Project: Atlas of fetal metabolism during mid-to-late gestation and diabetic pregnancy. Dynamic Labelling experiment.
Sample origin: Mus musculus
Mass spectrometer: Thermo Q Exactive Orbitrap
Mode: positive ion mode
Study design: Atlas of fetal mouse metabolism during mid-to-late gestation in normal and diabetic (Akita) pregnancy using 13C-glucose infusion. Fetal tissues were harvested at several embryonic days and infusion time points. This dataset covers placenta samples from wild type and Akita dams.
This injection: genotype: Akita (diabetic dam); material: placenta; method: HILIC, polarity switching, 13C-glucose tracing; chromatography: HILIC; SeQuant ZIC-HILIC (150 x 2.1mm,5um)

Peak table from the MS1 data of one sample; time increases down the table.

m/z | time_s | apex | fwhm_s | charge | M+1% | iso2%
112.9998 | 451 | 4.3e4 | 16 | - | - | -
148.0333 | 451 | 3.7e4 | 17 | - | - | -
243.9798 | 451 | 3.2e4 | 20 | - | - | -
259.9841 | 451 | 3.1e4 | 23 | - | - | -
395.1594 | 451 | 3.1e4 | 26 | - | - | -
433.1151 | 451 | 2.5e4 | 20 | - | - | -
198.9220 | 451 | 1.9e4 | 20 | - | - | -
313.0072 | 451 | 1.8e4 | 13 | - | - | -
200.8930 | 451 | 1.2e4 | 37 | - | - | -
299.9761 | 451 | 1.1e4 | 23 | - | - | -
219.0969 | 451 | 1.0e4 | 19 | - | - | -
244.1647 | 451 | 7.8e3 | 20 | - | - | -
372.1395 | 451 | 6.3e3 | 16 | - | - | -
76.0397 | 454 | 7.3e4 | 20 | - | - | -
106.0863 | 454 | 3.7e4 | 20 | - | - | -
461.1368 | 454 | 3.7e4 | 37 | 1 | 24 | -
244.0100 | 454 | 3.6e4 | 30 | - | - | -
367.1375 | 454 | 2.9e4 | 23 | - | - | -
146.9813 | 454 | 2.2e4 | 30 | - | - | -
147.0299 | 454 | 1.6e4 | 17 | - | - | -
186.1230 | 454 | 1.5e4 | 570 | - | - | -
300.0053 | 454 | 1.3e4 | 26 | - | - | -
100.0217 | 454 | 1.1e4 | 27 | - | - | -
417.1408 | 454 | 1.0e4 | 27 | - | - | -
175.0896 | 454 | 8.6e3 | 73 | - | - | -
324.0440 | 454 | 7.4e3 | 34 | - | - | -
120.1018 | 454 | 7.1e3 | 159 | - | - | -
161.0955 | 454 | 6.6e3 | 27 | - | - | -
108.0808 | 454 | 5.8e3 | 41 | - | - | -
178.0081 | 458 | 3.3e4 | 14 | - | - | -
72.0812 | 458 | 2.2e4 | 63 | - | - | -
228.0363 | 458 | 2.1e4 | 30 | - | - | -
167.1539 | 458 | 8.0e3 | 17 | - | - | -
173.0205 | 462 | 4.8e4 | 24 | - | - | -
101.0598 | 462 | 4.7e4 | 17 | - | - | -
374.0943 | 462 | 3.5e4 | 20 | - | - | -
238.0910 | 462 | 2.7e4 | 24 | - | - | -
338.1806 | 462 | 2.4e4 | 17 | - | - | -
358.1205 | 462 | 2.2e4 | 17 | - | - | -
112.1159 | 462 | 2.1e4 | 131 | - | - | -
276.0469 | 462 | 2.0e4 | 20 | - | - | -
205.0813 | 462 | 2.0e4 | 21 | - | - | -
161.1280 | 462 | 1.6e4 | 14 | - | - | -
184.0569 | 462 | 1.5e4 | 20 | - | - | -
198.0364 | 462 | 1.3e4 | 23 | - | - | -
284.0026 | 462 | 1.3e4 | 20 | - | - | -
482.1957 | 462 | 1.2e4 | 14 | - | - | -
310.1120 | 462 | 1.1e4 | 21 | - | - | -
268.0285 | 462 | 1.1e4 | 17 | - | - | -
115.0866 | 465 | 2.9e4 | 17 | - | - | -
114.0549 | 465 | 2.6e4 | 21 | - | - | -
241.0302 | 465 | 2.3e4 | 24 | - | - | -
162.0860 | 465 | 2.3e4 | 14 | - | - | -
266.8646 | 465 | 1.9e4 | 31 | - | - | -
179.1125 | 465 | 1.7e4 | 14 | - | - | -
297.0332 | 465 | 1.7e4 | 11 | - | - | -
260.0729 | 465 | 1.6e4 | 18 | - | - | -
335.0622 | 465 | 1.6e4 | 24 | - | - | -
133.0968 | 465 | 1.4e4 | 14 | - | - | -
164.0912 | 465 | 1.3e4 | 17 | - | - | -
236.0401 | 465 | 1.2e4 | 14 | - | - | -
306.8569 | 465 | 1.1e4 | 14 | - | - | -
255.0635 | 465 | 1.1e4 | 20 | - | - | -
141.0653 | 465 | 9.4e3 | 27 | - | - | -
114.1187 | 465 | 8.4e3 | 169 | - | - | -
322.8307 | 465 | 7.0e3 | 20 | - | - | -
264.0465 | 465 | 4.5e3 | 17 | - | - | -
205.9991 | 468 | 3.4e4 | 14 | - | - | -
245.0602 | 468 | 3.3e4 | 17 | - | - | -
190.0251 | 468 | 3.2e4 | 14 | - | - | -
549.0501 | 468 | 2.9e4 | 14 | - | - | -
175.1074 | 468 | 2.7e4 | 17 | - | - | -
191.0656 | 468 | 2.5e4 | 20 | - | - | -
170.0390 | 468 | 1.9e4 | 14 | - | - | -
116.1434 | 468 | 1.8e4 | 17 | - | - | -
250.8909 | 468 | 1.8e4 | 24 | - | - | -
146.9251 | 468 | 1.7e4 | 40 | - | - | -
212.0792 | 468 | 1.7e4 | 67 | - | - | -
582.0583 | 468 | 1.6e4 | 20 | - | - | -
308.0628 | 468 | 1.6e4 | 17 | - | - | -
272.1707 | 468 | 1.5e4 | 34 | - | - | -
270.0997 | 468 | 1.5e4 | 17 | - | - | -
361.1815 | 468 | 1.2e4 | 14 | - | - | -
184.9193 | 468 | 1.2e4 | 28 | - | - | -
220.0662 | 468 | 9.6e3 | 14 | - | - | -
250.0392 | 468 | 8.7e3 | 20 | - | - | -
145.0604 | 468 | 7.6e3 | 31 | - | - | -
235.1689 | 468 | 4.7e3 | 17 | - | - | -
533.0761 | 472 | 4.0e4 | 17 | - | - | -
264.0386 | 472 | 3.9e4 | 17 | - | - | -
527.0685 | 472 | 3.6e4 | 17 | - | - | -
378.0697 | 472 | 2.9e4 | 17 | - | - | -
203.1131 | 472 | 2.8e4 | 14 | - | - | -
118.0558 | 472 | 2.2e4 | 14 | - | - | -
360.0593 | 472 | 1.9e4 | 17 | - | - | -
260.0520 | 472 | 1.3e4 | 17 | - | - | -
431.0711 | 472 | 9.8e3 | 14 | - | - | -
187.0706 | 472 | 4.9e3 | 17 | - | - | -
278.1238 | 475 | 6.8e4 | 20 | 1 | 11 | -
213.0151 | 475 | 3.8e4 | 21 | - | - | -
282.1171 | 475 | 2.9e4 | 17 | - | - | -
189.0975 | 475 | 2.4e4 | 17 | - | - | -
369.0056 | 475 | 2.4e4 | 17 | - | - | -
100.0507 | 475 | 2.3e4 | 17 | - | - | -
445.1631 | 475 | 2.2e4 | 31 | - | - | -
362.9973 | 475 | 2.2e4 | 14 | - | - | -
134.0808 | 475 | 1.9e4 | 24 | - | - | -
384.9792 | 475 | 1.6e4 | 14 | - | - | -
73.0401 | 475 | 1.6e4 | 14 | - | - | -
320.0729 | 475 | 1.3e4 | 17 | - | - | -
304.0989 | 475 | 1.2e4 | 14 | - | - | -
234.9168 | 475 | 1.2e4 | 17 | - | - | -
229.0872 | 479 | 7.1e4 | 17 | 2 | 22 | -
584.1563 | 479 | 4.1e4 | 27 | 1 | 20 | -
118.0645 | 479 | 3.9e4 | 20 | - | - | -
284.0519 | 479 | 2.9e4 | 21 | - | - | -
479.1485 | 479 | 2.3e4 | 13 | - | - | -
495.1223 | 479 | 1.5e4 | 13 | - | - | -
269.0759 | 479 | 1.5e4 | 13 | - | - | -
263.0728 | 479 | 1.4e4 | 20 | - | - | -
546.2004 | 479 | 1.2e4 | 40 | - | - | -
140.0103 | 479 | 1.2e4 | 44 | - | - | -
168.9456 | 479 | 9.3e3 | 24 | - | - | -
317.0621 | 479 | 8.6e3 | 21 | - | - | -
568.1824 | 482 | 6.2e4 | 23 | 1 | 23 | -
209.0681 | 482 | 5.7e4 | 57 | - | - | -
652.0501 | 482 | 5.4e4 | 14 | - | - | -
144.0651 | 482 | 4.6e4 | 23 | - | - | -
405.0078 | 482 | 4.5e4 | 20 | - | - | -
217.0810 | 482 | 3.7e4 | 23 | - | - | -
168.0651 | 482 | 3.7e4 | 20 | - | - | -
235.0915 | 482 | 3.5e4 | 23 | - | - | -
646.0419 | 482 | 3.4e4 | 14 | - | - | -
450.1560 | 482 | 3.1e4 | 10 | - | - | -
239.0308 | 482 | 2.4e4 | 17 | - | - | -
614.1066 | 482 | 1.8e4 | 14 | - | - | -
126.0548 | 482 | 1.8e4 | 27 | - | - | -
668.0239 | 482 | 1.8e4 | 14 | - | - | -
246.0787 | 482 | 1.6e4 | 23 | - | - | -
210.1065 | 482 | 1.5e4 | 14 | - | - | -
123.0438 | 482 | 1.5e4 | 17 | - | - | -
207.0963 | 482 | 1.3e4 | 14 | - | - | -
426.9895 | 482 | 1.3e4 | 14 | - | - | -
422.0340 | 482 | 1.2e4 | 10 | - | - | -
306.0473 | 482 | 1.1e4 | 21 | - | - | -
124.0391 | 482 | 7.6e3 | 80 | - | - | -
202.0892 | 482 | 7.3e3 | 34 | - | - | -
96.0446 | 482 | 6.3e3 | 17 | - | - | -
615.1520 | 485 | 6.2e4 | 17 | 1 | 30 | -
235.0797 | 485 | 5.3e4 | 34 | - | - | -
284.1707 | 485 | 4.1e4 | 17 | - | - | -
248.1594 | 485 | 4.0e4 | 17 | - | - | -
193.0941 | 485 | 3.3e4 | 23 | - | - | -
212.1043 | 485 | 3.1e4 | 80 | - | - | -
576.1908 | 485 | 2.6e4 | 23 | - | - | -
223.9452 | 485 | 2.5e4 | 13 | - | - | -
309.0570 | 485 | 1.8e4 | 14 | - | - | -
637.1339 | 485 | 1.6e4 | 17 | - | - | -
387.0976 | 485 | 1.5e4 | 23 | - | - | -
393.1180 | 485 | 1.4e4 | 49 | - | - | -
257.0734 | 485 | 1.2e4 | 14 | - | - | -
272.0872 | 485 | 7.0e3 | 17 | - | - | -
89.1076 | 485 | 6.5e3 | 57 | - | - | -
234.1841 | 485 | 5.9e3 | 41 | - | - | -
110.0965 | 485 | 5.9e3 | 153 | - | - | -
325.1115 | 489 | 6.7e4 | 27 | 1 | 14 | -
207.9716 | 489 | 5.6e4 | 17 | - | - | -
749.1046 | 489 | 3.8e4 | 17 | 1 | 28 | -
164.0734 | 489 | 3.3e4 | 13 | - | - | -
293.0830 | 489 | 2.9e4 | 17 | - | - | -
172.0712 | 489 | 2.9e4 | 17 | - | - | -
124.9373 | 489 | 2.7e4 | 46 | - | - | -
145.0491 | 489 | 2.7e4 | 34 | - | - | -
771.0868 | 489 | 2.3e4 | 13 | - | - | -
163.0598 | 489 | 2.0e4 | 34 | - | - | -
85.0287 | 489 | 1.7e4 | 27 | - | - | -
142.0311 | 489 | 1.5e4 | 23 | - | - | -
506.1226 | 489 | 1.5e4 | 13 | - | - | -
546.0267 | 489 | 1.2e4 | 13 | - | - | -
366.1686 | 489 | 9.6e3 | 27 | - | - | -
167.9792 | 489 | 9.3e3 | 27 | - | - | -
368.1137 | 489 | 8.2e3 | 27 | - | - | -
108.0445 | 489 | 6.2e3 | 17 | - | - | -
211.1687 | 489 | 5.6e3 | 102 | - | - | -
245.1486 | 489 | 5.1e3 | 17 | - | - | -
111.0746 | 489 | 4.2e3 | 17 | - | - | -
450.0166 | 492 | 5.3e4 | 20 | - | - | -
276.1655 | 492 | 4.5e4 | 30 | - | - | -
130.1588 | 492 | 4.4e4 | 27 | - | - | -
201.9637 | 492 | 4.2e4 | 27 | - | - | -
348.9898 | 492 | 3.7e4 | 20 | - | - | -
182.0572 | 492 | 3.4e4 | 17 | - | - | -
112.1171 | 492 | 2.0e4 | 30 | - | - | -
371.1240 | 492 | 2.0e4 | 23 | - | - | -
402.1536 | 492 | 1.9e4 | 17 | - | - | -
732.4580 | 492 | 1.9e4 | 33 | - | - | -
351.2110 | 492 | 1.7e4 | 17 | - | - | -
490.0083 | 492 | 1.5e4 | 17 | - | - | -
375.0944 | 492 | 1.4e4 | 20 | - | - | -
364.9926 | 492 | 1.3e4 | 13 | - | - | -
342.9820 | 492 | 1.2e4 | 20 | - | - | -
342.1380 | 492 | 1.2e4 | 20 | - | - | -
232.1171 | 492 | 8.1e3 | 81 | - | - | -
181.9798 | 492 | 8.1e3 | 13 | - | - | -
215.1019 | 492 | 4.9e3 | 29 | - | - | -
223.0738 | 495 | 5.5e4 | 16 | - | - | -
424.0626 | 495 | 5.4e4 | 13 | - | - | -
446.0446 | 495 | 4.9e4 | 16 | - | - | -
569.0535 | 495 | 4.3e4 | 20 | - | - | -
205.0345 | 495 | 3.8e4 | 20 | - | - | -
326.2369 | 495 | 3.3e4 | 16 | - | - | -
161.9922 | 495 | 3.0e4 | 23 | - | - | -
468.0265 | 495 | 2.9e4 | 20 | - | - | -
212.0807 | 495 | 2.4e4 | 74 | - | - | -
262.1384 | 495 | 2.4e4 | 20 | - | - | -
587.0628 | 495 | 2.1e4 | 13 | - | - | -
798.9533 | 495 | 2.0e4 | 26 | - | - | -
304.1602 | 495 | 2.0e4 | 29 | - | - | -
290.1447 | 495 | 1.9e4 | 13 | - | - | -
221.0762 | 495 | 1.9e4 | 20 | - | - | -
798.7726 | 495 | 1.7e4 | 26 | - | - | -
732.3747 | 495 | 1.6e4 | 39 | - | - | -
264.0890 | 495 | 1.5e4 | 20 | - | - | -
591.0349 | 495 | 1.5e4 | 16 | - | - | -
343.0108 | 495 | 1.4e4 | 20 | - | - | -
143.0232 | 495 | 1.3e4 | 20 | - | - | -
732.0534 | 495 | 1.1e4 | 13 | - | - | -
488.0005 | 495 | 1.1e4 | 13 | - | - | -
421.0825 | 495 | 1.0e4 | 13 | - | - | -
431.0447 | 495 | 9.6e3 | 13 | - | - | -
335.1332 | 495 | 8.7e3 | 13 | - | - | -
878.5468 | 495 | 8.7e3 | 29 | - | - | -
137.0648 | 495 | 7.7e3 | 88 | - | - | -
112.0758 | 495 | 6.9e3 | 104 | - | - | -
258.2781 | 495 | 5.1e3 | 456 | - | - | -
320.2167 | 499 | 7.3e4 | 16 | 1 | 24 | -
220.0029 | 499 | 3.6e4 | 16 | - | - | -
148.0712 | 499 | 3.3e4 | 13 | - | - | -
262.1023 | 499 | 2.8e4 | 27 | - | - | -
639.1212 | 499 | 2.4e4 | 16 | - | - | -
245.0732 | 499 | 2.1e4 | 13 | - | - | -
799.0457 | 499 | 2.1e4 | 26 | - | - | -
230.1856 | 499 | 2.0e4 | 20 | - | - | -
212.1081 | 499 | 1.6e4 | 46 | - | - | -
424.9841 | 499 | 1.2e4 | 13 | - | - | -
304.0780 | 499 | 9.9e3 | 16 | - | - | -
878.8480 | 499 | 9.8e3 | 23 | - | - | -
248.0870 | 499 | 9.7e3 | 16 | - | - | -
420.1610 | 499 | 9.2e3 | 23 | - | - | -
133.0604 | 499 | 8.3e3 | 33 | - | - | -
976.3874 | 499 | 8.0e3 | 26 | - | - | -
423.1809 | 499 | 7.0e3 | 23 | - | - | -
349.0721 | 499 | 7.0e3 | 36 | - | - | -
166.1070 | 499 | 6.4e3 | 215 | - | - | -
268.1017 | 502 | 3.3e4 | 16 | - | - | -
253.0074 | 502 | 3.0e4 | 30 | - | - | -
275.1701 | 502 | 2.7e4 | 16 | - | - | -
180.0868 | 502 | 2.3e4 | 33 | - | - | -
349.0530 | 502 | 2.3e4 | 16 | - | - | -
422.2224 | 502 | 1.7e4 | 13 | - | - | -
559.1557 | 502 | 1.6e4 | 36 | - | - | -
308.0897 | 502 | 1.6e4 | 39 | - | - | -
799.1353 | 502 | 1.5e4 | 36 | - | - | -
444.9589 | 502 | 1.4e4 | 13 | - | - | -
878.7474 | 502 | 1.3e4 | 29 | - | - | -
357.0540 | 502 | 1.3e4 | 27 | - | - | -
732.2901 | 502 | 1.1e4 | 33 | 3 | 121 | -
535.1441 | 502 | 1.0e4 | 16 | - | - | -
878.6476 | 502 | 9.2e3 | 36 | - | - | -
139.1226 | 502 | 8.2e3 | 225 | - | - | -
976.6080 | 502 | 6.5e3 | 16 | - | - | -
259.1124 | 502 | 6.3e3 | 20 | - | - | -
212.1277 | 502 | 6.0e3 | 40 | - | - | -
310.3094 | 502 | 5.5e3 | 36 | - | - | -
299.9689 | 502 | 5.4e3 | 13 | - | - | -
140.1067 | 502 | 3.7e3 | 13 | - | - | -
137.0454 | 505 | 5.5e4 | 20 | - | - | -
175.0821 | 505 | 5.0e4 | 16 | - | - | -
204.1224 | 505 | 3.9e4 | 29 | - | - | -
305.9478 | 505 | 3.2e4 | 26 | - | - | -
283.9660 | 505 | 2.6e4 | 23 | - | - | -
315.0785 | 505 | 1.8e4 | 39 | - | - | -
112.1087 | 505 | 1.8e4 | 13 | - | - | -
146.1171 | 505 | 1.6e4 | 29 | - | - | -
321.9505 | 505 | 1.1e4 | 20 | - | - | -
425.9064 | 505 | 9.1e3 | 16 | - | - | -
206.1290 | 505 | 7.8e3 | 16 | - | - | -
321.9215 | 505 | 7.1e3 | 23 | - | - | -
277.1504 | 505 | 5.7e3 | 13 | - | - | -
372.1886 | 509 | 4.5e4 | 26 | - | - | -
147.1124 | 509 | 3.0e4 | 23 | - | - | -
293.0966 | 509 | 2.6e4 | 16 | - | - | -
152.0702 | 509 | 2.4e4 | 23 | - | - | -
110.0602 | 509 | 1.9e4 | 29 | - | - | -
191.0657 | 509 | 1.7e4 | 23 | - | - | -
298.1360 | 509 | 1.6e4 | 16 | - | - | -
134.0445 | 509 | 1.6e4 | 26 | - | - | -
798.8620 | 509 | 1.6e4 | 43 | - | - | -
337.1517 | 509 | 1.5e4 | 26 | - | - | -
810.5052 | 509 | 1.3e4 | 26 | - | - | -
748.2945 | 509 | 1.1e4 | 16 | - | - | -
732.7899 | 509 | 1.0e4 | 20 | - | - | -
401.9165 | 509 | 1.0e4 | 16 | - | - | -
198.0755 | 509 | 9.5e3 | 16 | - | - | -
403.9242 | 509 | 9.0e3 | 20 | - | - | -
423.8982 | 509 | 9.0e3 | 20 | - | - | -
743.1290 | 509 | 8.8e3 | 26 | - | - | -
99.0442 | 509 | 8.5e3 | 23 | - | - | -
743.0448 | 509 | 6.1e3 | 20 | - | - | -
376.1409 | 509 | 5.9e3 | 20 | - | - | -
333.0850 | 509 | 5.0e3 | 20 | - | - | -
220.0810 | 509 | 4.5e3 | 13 | - | - | -
562.1524 | 512 | 4.7e4 | 19 | 1 | 23 | -
234.1438 | 512 | 3.0e4 | 20 | - | - | -
176.9610 | 512 | 2.3e4 | 26 | - | - | -
380.8563 | 512 | 2.0e4 | 20 | - | - | -
158.9216 | 512 | 1.7e4 | 33 | - | - | -
732.5420 | 512 | 1.5e4 | 39 | - | - | -
112.0386 | 512 | 1.4e4 | 16 | - | - | -
240.9242 | 512 | 1.2e4 | 16 | - | - | -
278.8797 | 512 | 1.1e4 | 29 | - | - | -
482.1957 | 512 | 1.0e4 | 13 | - | - | -
286.0279 | 512 | 1.0e4 | 23 | - | - | -
799.2264 | 512 | 1.0e4 | 29 | - | - | -
278.9087 | 512 | 9.5e3 | 13 | - | - | -
151.0693 | 512 | 8.8e3 | 26 | - | - | -
198.9430 | 512 | 7.8e3 | 36 | - | - | -
371.1857 | 512 | 7.2e3 | 23 | - | - | -
810.6858 | 512 | 6.7e3 | 32 | - | - | -
113.0538 | 512 | 6.6e3 | 20 | - | - | -
743.2111 | 512 | 6.5e3 | 20 | - | - | -
799.3167 | 512 | 6.0e3 | 23 | - | - | -
207.0046 | 512 | 5.5e3 | 13 | - | - | -
116.0106 | 512 | 4.1e3 | 13 | - | - | -
262.9059 | 515 | 5.6e4 | 29 | - | - | -
346.0395 | 515 | 4.4e4 | 26 | - | - | -
109.0285 | 515 | 4.2e4 | 23 | - | - | -
283.0178 | 515 | 4.2e4 | 26 | 1 | 21 | 14
377.1440 | 515 | 3.3e4 | 36 | - | - | -
382.8640 | 515 | 2.0e4 | 23 | - | - | -
231.0103 | 515 | 1.3e4 | 26 | - | - | -
115.0485 | 515 | 1.2e4 | 23 | - | - | -
289.0376 | 515 | 1.1e4 | 23 | - | - | -
244.8953 | 515 | 9.4e3 | 33 | - | - | -
219.1333 | 515 | 9.0e3 | 30 | - | - | -
584.1343 | 515 | 8.7e3 | 13 | - | - | -
368.0210 | 515 | 7.7e3 | 16 | - | - | -
810.5952 | 515 | 7.1e3 | 36 | - | - | -
183.9742 | 515 | 4.5e3 | 33 | - | - | -
191.0527 | 515 | 4.2e3 | 72 | - | - | -
220.1813 | 515 | 4.2e3 | 20 | - | - | -
213.0474 | 515 | 3.8e3 | 13 | - | - | -
87.0556 | 515 | 3.7e3 | 79 | - | - | -
293.0831 | 518 | 2.4e4 | 16 | - | - | -
233.1487 | 518 | 2.1e4 | 13 | - | - | -
178.9921 | 518 | 1.8e4 | 13 | - | - | -
323.1799 | 518 | 1.6e4 | 16 | - | - | -
289.1608 | 518 | 1.4e4 | 13 | - | - | -
247.1390 | 518 | 1.4e4 | 13 | - | - | -
300.8904 | 518 | 1.4e4 | 36 | - | - | -
469.0475 | 518 | 1.1e4 | 13 | - | - | -
83.0859 | 518 | 9.7e3 | 111 | - | - | -
561.1947 | 518 | 9.2e3 | 13 | - | - | -
354.0345 | 518 | 9.1e3 | 75 | - | - | -
110.0319 | 518 | 7.2e3 | 16 | - | - | -
169.1331 | 518 | 3.6e3 | 33 | - | - | -
204.1337 | 522 | 3.0e4 | 23 | - | - | -
631.1469 | 522 | 2.3e4 | 16 | - | - | -
310.1120 | 522 | 1.4e4 | 13 | - | - | -
732.7088 | 522 | 1.1e4 | 36 | - | - | -
246.0356 | 522 | 1.1e4 | 26 | - | - | -
249.0457 | 522 | 9.2e3 | 23 | - | - | -
256.0740 | 522 | 8.7e3 | 20 | - | - | -
653.1286 | 522 | 8.3e3 | 13 | - | - | -
316.1320 | 522 | 6.8e3 | 13 | - | - | -
283.2815 | 522 | 4.9e3 | 71 | - | - | -
784.1533 | 522 | 4.6e3 | 13 | - | - | -
219.0045 | 525 | 6.2e4 | 16 | - | - | -
313.0282 | 525 | 2.6e4 | 20 | - | - | -
290.1447 | 525 | 2.4e4 | 13 | - | - | -
220.0078 | 525 | 2.2e4 | 16 | - | - | -
237.0149 | 525 | 2.0e4 | 20 | - | - | -
221.0111 | 525 | 1.5e4 | 16 | - | - | -
180.9035 | 525 | 1.5e4 | 82 | - | - | -
284.8876 | 525 | 1.4e4 | 62 | - | - | -
528.0781 | 525 | 1.4e4 | 16 | - | - | -
140.9943 | 525 | 1.2e4 | 16 | - | - | -
285.1198 | 525 | 1.1e4 | 27 | - | - | -
522.0703 | 525 | 9.0e3 | 13 | - | - | -
322.8722 | 525 | 7.7e3 | 36 | - | - | -
238.0182 | 525 | 7.6e3 | 13 | - | - | -
276.0460 | 525 | 6.9e3 | 16 | - | - | -
296.1523 | 525 | 6.4e3 | 20 | - | - | -
225.1226 | 525 | 4.8e3 | 75 | - | - | -
212.0743 | 525 | 4.1e3 | 20 | - | - | -
156.1379 | 525 | 3.6e3 | 62 | - | - | -
244.0783 | 528 | 6.1e4 | 13 | - | - | -
273.0358 | 528 | 3.3e4 | 20 | 1 | 24 | -
261.1200 | 528 | 2.8e4 | 89 | - | - | -
219.0259 | 528 | 2.2e4 | 13 | - | - | -
